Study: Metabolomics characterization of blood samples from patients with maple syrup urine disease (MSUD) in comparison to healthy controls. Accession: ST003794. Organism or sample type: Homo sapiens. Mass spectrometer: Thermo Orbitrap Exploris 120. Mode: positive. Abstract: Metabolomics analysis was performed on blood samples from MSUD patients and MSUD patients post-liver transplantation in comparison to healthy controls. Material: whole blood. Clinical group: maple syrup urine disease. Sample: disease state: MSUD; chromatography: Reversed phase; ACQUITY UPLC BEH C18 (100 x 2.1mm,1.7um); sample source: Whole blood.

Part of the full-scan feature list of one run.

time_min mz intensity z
2.67 111.0919 2.7e5 -
2.67 123.0918 1.6e5 -
2.69 750.5438 1.3e5 -
2.70 784.5861 1.5e6 1
2.70 774.5653 7.3e5 1
2.70 832.5840 6.4e5 -
2.70 84.2861 3.8e5 -
2.70 708.5121 3.4e5 1
2.70 798.5410 3.4e5 -
2.70 84.5100 3.0e5 -
2.70 796.5475 2.7e5 1
2.70 776.5813 2.6e5 -
2.70 824.5573 2.4e5 1
2.70 622.4082 2.2e5 -
2.70 798.5638 2.1e5 -
2.70 794.6062 2.1e5 -
2.70 87.4007 2.1e5 -
2.70 800.5809 2.0e5 -
2.70 84.3975 1.7e5 -
2.70 680.4804 1.7e5 1
2.70 850.2517 1.4e5 1
2.70 84.6215 1.4e5 -
2.70 754.5380 2.1e5 -
2.70 251.1853 1.8e5 -
2.72 99.0555 4.7e5 -
2.72 83.0605 3.7e5 -
2.72 128.1184 2.1e5 -
2.72 97.0762 1.8e5 -
2.72 777.5843 1.5e5 -
2.72 123.0793 1.4e5 -
2.75 88.1123 1.7e6 -
2.76 84.5100 2.3e5 -
2.77 83.0605 3.8e5 -
2.77 99.0555 3.8e5 -
2.77 87.0918 3.3e5 -
2.77 123.0793 2.2e5 -
2.77 128.1184 1.6e5 -
2.78 101.0712 1.4e6 -
2.78 536.1657 1.6e6 1
2.79 284.2948 1.4e6 1
